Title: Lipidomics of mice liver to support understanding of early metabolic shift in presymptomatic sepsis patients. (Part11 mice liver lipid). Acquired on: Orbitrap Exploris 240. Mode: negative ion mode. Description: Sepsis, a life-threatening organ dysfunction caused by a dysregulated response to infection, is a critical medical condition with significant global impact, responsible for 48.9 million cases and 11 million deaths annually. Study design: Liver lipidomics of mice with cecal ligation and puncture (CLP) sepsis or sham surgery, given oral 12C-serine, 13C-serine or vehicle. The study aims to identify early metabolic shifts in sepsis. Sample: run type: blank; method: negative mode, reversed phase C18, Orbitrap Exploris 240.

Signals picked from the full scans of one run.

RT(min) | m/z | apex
20.66 | 770.865 | 5.0e4
20.66 | 327.921 | 4.7e4
20.66 | 274.982 | 4.5e4
20.66 | 217.866 | 4.2e4
20.66 | 859.775 | 3.7e4
20.67 | 228.963 | 4.7e4
20.67 | 232.932 | 3.8e4
20.67 | 792.786 | 3.3e4
20.67 | 303.939 | 3.1e4
20.69 | 359.875 | 4.3e4
20.69 | 295.955 | 3.9e4
20.69 | 470.916 | 3.6e4
20.69 | 869.804 | 3.6e4
20.70 | 910.774 | 5.0e4
20.70 | 1003.781 | 4.5e4
20.70 | 282.941 | 4.2e4
20.70 | 449.312 | 4.0e4
20.70 | 688.832 | 3.8e4
20.70 | 451.852 | 2.9e4
20.71 | 801.818 | 4.5e4
20.71 | 354.909 | 4.0e4
20.71 | 478.922 | 3.4e4
20.71 | 422.836 | 3.3e4
20.71 | 486.903 | 3.1e4
20.72 | 229.920 | 4.7e4
20.72 | 239.949 | 4.7e4
20.72 | 597.134 | 4.2e4
20.72 | 506.861 | 4.0e4
20.72 | 512.166 | 4.0e4
20.72 | 296.951 | 3.9e4
20.72 | 690.864 | 3.7e4
20.72 | 394.175 | 3.2e4
20.72 | 447.918 | 3.0e4
20.72 | 665.122 | 2.8e4
20.72 | 643.788 | 2.8e4
20.73 | 552.858 | 3.9e4
20.74 | 520.872 | 4.9e4
20.74 | 227.493 | 4.2e4
20.74 | 574.848 | 3.8e4
20.75 | 340.203 | 3.8e4
20.75 | 859.780 | 3.6e4
20.75 | 322.904 | 3.5e4
20.75 | 404.882 | 2.8e4
20.75 | 384.951 | 2.7e4
20.76 | 378.275 | 5.5e4
20.76 | 667.857 | 5.3e4
20.76 | 384.863 | 5.2e4
20.76 | 710.824 | 4.6e4
20.76 | 803.831 | 4.0e4
20.76 | 637.833 | 3.6e4
20.76 | 205.840 | 3.1e4
20.77 | 583.118 | 4.4e4
20.77 | 783.834 | 3.6e4
20.78 | 518.823 | 5.1e4
20.78 | 945.823 | 4.6e4
20.78 | 259.934 | 4.5e4
20.78 | 587.826 | 4.3e4
20.78 | 486.903 | 3.7e4
20.78 | 818.792 | 3.6e4
20.78 | 858.763 | 2.9e4
20.80 | 579.872 | 5.3e4
20.80 | 724.798 | 4.5e4
20.80 | 322.893 | 4.5e4
20.80 | 207.976 | 3.8e4
20.81 | 1002.769 | 5.1e4
20.82 | 490.824 | 5.2e4
20.82 | 1064.811 | 4.6e4
20.82 | 209.079 | 3.5e4
20.82 | 642.835 | 3.2e4
20.82 | 232.932 | 3.2e4
20.83 | 613.829 | 4.3e4
20.83 | 665.122 | 3.3e4
20.83 | 475.858 | 3.0e4
20.83 | 438.873 | 2.5e4
20.84 | 203.941 | 3.1e4
20.85 | 651.877 | 3.7e4
20.85 | 766.783 | 3.3e4
20.86 | 386.940 | 4.1e4
20.86 | 828.826 | 4.0e4
20.86 | 293.178 | 3.4e4
20.86 | 447.917 | 2.9e4
20.86 | 202.073 | 2.7e4
20.87 | 239.067 | 3.8e4
20.87 | 462.879 | 3.6e4
20.87 | 375.910 | 3.4e4
20.88 | 552.857 | 4.3e4
20.88 | 478.944 | 3.9e4
20.88 | 593.122 | 3.4e4
20.88 | 400.926 | 3.3e4
20.89 | 773.808 | 3.5e4
20.90 | 201.941 | 4.7e4
20.92 | 391.004 | 4.8e4
20.92 | 478.390 | 4.6e4
20.93 | 642.773 | 3.5e4
20.94 | 492.821 | 4.9e4
20.94 | 554.890 | 3.9e4
20.94 | 344.135 | 3.9e4
20.94 | 339.911 | 3.9e4
20.94 | 229.921 | 3.6e4
20.95 | 359.875 | 3.6e4
